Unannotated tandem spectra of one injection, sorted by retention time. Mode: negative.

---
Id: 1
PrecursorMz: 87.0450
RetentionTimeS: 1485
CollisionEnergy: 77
mzs: [53.9112, 87.0450]
intensities: [55, 999]

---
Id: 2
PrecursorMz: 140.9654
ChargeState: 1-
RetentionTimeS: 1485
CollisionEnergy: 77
mzs: [56.9953, 74.9935, 75.9943, 78.9187, 97.9311]
intensities: [34, 999, 152, 86, 77]

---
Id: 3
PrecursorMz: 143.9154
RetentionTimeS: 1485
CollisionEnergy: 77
mzs: [56.9954, 60.9927, 76.9910, 80.9167, 99.9257, 100.9257, 100.9854, 143.9155]
intensities: [412, 121, 90, 51, 999, 126, 43, 48]

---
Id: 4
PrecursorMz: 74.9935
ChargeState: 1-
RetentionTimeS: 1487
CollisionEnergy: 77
mzs: [57.9931, 72.9924, 73.1272, 74.9935]
intensities: [37, 8, 10, 999]

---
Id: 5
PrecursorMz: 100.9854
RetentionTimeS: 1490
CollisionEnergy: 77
mzs: [56.9954, 60.9927]
intensities: [999, 678]

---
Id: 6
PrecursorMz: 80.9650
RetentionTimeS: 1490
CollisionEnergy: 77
mzs: [61.9880, 63.9623, 79.1026, 80.9650]
intensities: [27, 32, 23, 999]

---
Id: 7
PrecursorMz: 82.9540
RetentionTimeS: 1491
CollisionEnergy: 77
mzs: [50.9086, 52.9583, 65.0141, 65.9981, 66.9589, 82.9539]
intensities: [9, 9, 19, 16, 133, 999]

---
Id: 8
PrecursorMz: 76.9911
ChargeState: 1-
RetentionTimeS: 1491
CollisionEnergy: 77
mzs: [53.8954, 55.5575, 57.9929, 59.9669, 59.9849, 73.5491, 76.9912]
intensities: [42, 40, 42, 329, 487, 44, 999]

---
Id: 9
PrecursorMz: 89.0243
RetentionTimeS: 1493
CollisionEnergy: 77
mzs: [59.0134, 67.2299, 69.7712, 73.3348, 89.0243]
intensities: [146, 64, 65, 76, 999]

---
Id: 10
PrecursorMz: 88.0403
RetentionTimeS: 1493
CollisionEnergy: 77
mzs: [59.0134, 63.9199, 88.0404]
intensities: [429, 126, 999]

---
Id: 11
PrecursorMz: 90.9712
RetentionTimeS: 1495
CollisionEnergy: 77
mzs: [59.0134, 59.9668, 65.0142, 74.9903, 75.9619, 90.9712]
intensities: [16, 12, 32, 28, 6, 999]

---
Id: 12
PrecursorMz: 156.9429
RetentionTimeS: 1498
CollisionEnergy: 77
mzs: [90.9712]
intensities: [999]

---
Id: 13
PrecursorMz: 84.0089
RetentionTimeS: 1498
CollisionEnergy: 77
mzs: [65.0141, 65.9983, 66.9589, 68.9560]
intensities: [231, 99, 999, 359]

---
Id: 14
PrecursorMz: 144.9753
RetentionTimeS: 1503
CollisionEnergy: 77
mzs: [56.9954, 60.9927, 83.0500, 99.9257, 100.9257, 100.9852]
intensities: [647, 183, 37, 999, 137, 74]

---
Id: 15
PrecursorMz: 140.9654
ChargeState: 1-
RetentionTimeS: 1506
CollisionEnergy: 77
mzs: [56.9953, 74.9935, 75.9943, 78.9186, 97.9310]
intensities: [44, 999, 122, 68, 68]

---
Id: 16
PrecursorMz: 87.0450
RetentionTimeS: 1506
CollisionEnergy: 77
mzs: [77.0724, 87.0450]
intensities: [72, 999]

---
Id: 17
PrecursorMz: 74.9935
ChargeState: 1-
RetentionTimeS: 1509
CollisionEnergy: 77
mzs: [57.9930, 74.9935]
intensities: [48, 999]

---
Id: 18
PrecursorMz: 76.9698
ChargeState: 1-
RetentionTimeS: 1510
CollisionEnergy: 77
mzs: [52.3924, 57.9929, 59.9668, 59.9849, 68.6034, 70.9330, 71.6461, 75.3970, 76.9698]
intensities: [13, 23, 88, 319, 17, 14, 16, 15, 999]

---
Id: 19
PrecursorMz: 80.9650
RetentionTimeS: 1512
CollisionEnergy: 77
mzs: [63.9622, 65.0140, 66.0094, 80.9650]
intensities: [32, 26, 24, 999]

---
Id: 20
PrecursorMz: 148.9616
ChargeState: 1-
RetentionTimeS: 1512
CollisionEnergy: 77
mzs: [65.0141, 65.9980, 67.0298, 67.0726, 74.9935, 75.9943, 92.0668, 148.9617]
intensities: [53, 40, 30, 28, 907, 132, 31, 999]

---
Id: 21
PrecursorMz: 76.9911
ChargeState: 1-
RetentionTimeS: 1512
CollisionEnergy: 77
mzs: [53.1671, 53.4771, 59.9669, 59.9849, 67.1379, 68.0530, 74.8126, 76.9911]
intensities: [51, 41, 299, 903, 48, 49, 47, 999]

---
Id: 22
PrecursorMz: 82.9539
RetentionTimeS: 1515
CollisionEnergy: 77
mzs: [65.0142, 65.9981, 66.9588, 82.9539]
intensities: [57, 31, 154, 999]

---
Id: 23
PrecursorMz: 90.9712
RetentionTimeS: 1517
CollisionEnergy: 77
mzs: [59.0134, 59.9668, 65.0142, 74.9905, 75.9619, 90.9712]
intensities: [19, 16, 53, 27, 10, 999]

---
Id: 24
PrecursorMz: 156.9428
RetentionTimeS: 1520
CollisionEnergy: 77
mzs: [90.9712]
intensities: [999]

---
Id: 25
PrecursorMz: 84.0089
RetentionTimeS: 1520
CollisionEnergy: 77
mzs: [57.9927, 65.0141, 65.9984, 66.9589, 68.9560]
intensities: [91, 229, 108, 999, 473]

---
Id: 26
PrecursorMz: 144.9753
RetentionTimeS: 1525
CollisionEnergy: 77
mzs: [56.9953, 60.9927, 99.9257, 100.9256, 100.9854, 101.0608, 101.9239]
intensities: [773, 200, 999, 139, 76, 33, 41]

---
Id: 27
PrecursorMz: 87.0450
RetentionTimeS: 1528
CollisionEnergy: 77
mzs: [85.9993, 86.0246, 87.0086, 87.0450]
intensities: [101, 346, 302, 999]

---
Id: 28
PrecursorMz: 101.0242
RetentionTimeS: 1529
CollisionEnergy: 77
mzs: [56.9954, 60.9927, 72.9928]
intensities: [999, 693, 58]

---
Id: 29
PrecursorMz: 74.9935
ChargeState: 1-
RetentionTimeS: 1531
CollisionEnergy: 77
mzs: [57.9931, 67.9286, 74.9935]
intensities: [57, 7, 999]

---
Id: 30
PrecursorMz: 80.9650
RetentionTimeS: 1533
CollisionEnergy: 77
mzs: [52.9639, 65.0141, 80.9650]
intensities: [17, 44, 999]

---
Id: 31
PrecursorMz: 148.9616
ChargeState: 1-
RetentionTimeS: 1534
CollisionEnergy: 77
mzs: [65.0140, 65.9981, 74.9935, 75.9942, 148.9617]
intensities: [58, 61, 962, 122, 999]

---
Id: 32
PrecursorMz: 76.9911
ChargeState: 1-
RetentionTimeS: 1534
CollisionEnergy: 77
mzs: [56.8640, 57.9930, 59.9669, 59.9849, 74.9934, 76.9912]
intensities: [32, 76, 252, 999, 43, 788]

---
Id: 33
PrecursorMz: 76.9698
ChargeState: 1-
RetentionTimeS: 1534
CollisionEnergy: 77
mzs: [52.1038, 57.9930, 59.9669, 59.9849, 68.5373, 73.8201, 73.8767, 75.3388, 76.9698]
intensities: [17, 26, 87, 545, 17, 16, 17, 17, 999]

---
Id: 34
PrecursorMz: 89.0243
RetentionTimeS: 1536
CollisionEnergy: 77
mzs: [59.0135, 73.9781, 89.0243]
intensities: [173, 83, 999]

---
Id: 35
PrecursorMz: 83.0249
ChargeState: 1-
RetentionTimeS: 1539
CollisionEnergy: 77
mzs: [56.1851, 60.3458, 68.9560, 68.9816, 79.4796]
intensities: [292, 265, 999, 247, 277]

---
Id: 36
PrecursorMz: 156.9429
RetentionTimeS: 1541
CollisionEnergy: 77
mzs: [90.9712]
intensities: [999]

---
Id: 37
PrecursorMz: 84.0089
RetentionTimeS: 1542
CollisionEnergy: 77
mzs: [65.0142, 65.9980, 66.9589, 68.9559, 79.9336]
intensities: [146, 83, 999, 392, 72]

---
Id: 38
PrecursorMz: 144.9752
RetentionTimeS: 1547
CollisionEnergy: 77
mzs: [56.9953, 60.9927, 83.0496, 92.0656, 99.9256, 100.9258, 100.9856, 101.0603, 101.9239]
intensities: [783, 248, 31, 31, 999, 207, 73, 35, 37]

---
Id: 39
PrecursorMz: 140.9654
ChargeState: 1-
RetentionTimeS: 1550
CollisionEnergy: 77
mzs: [56.9954, 74.9935, 75.9944, 78.9186, 97.9310]
intensities: [30, 999, 135, 39, 41]

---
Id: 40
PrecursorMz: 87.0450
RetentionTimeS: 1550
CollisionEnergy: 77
mzs: [53.9522, 80.9339, 87.0451]
intensities: [67, 75, 999]

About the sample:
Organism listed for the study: Mus musculus
Acquired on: Thermo Q Exactive Orbitrap
Sample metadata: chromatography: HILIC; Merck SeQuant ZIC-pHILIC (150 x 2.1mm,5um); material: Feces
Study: Human to mouse microbiota transfer model demonstrates disease-modifying effects of the short-chain fatty acid biotherapy modified microbiota
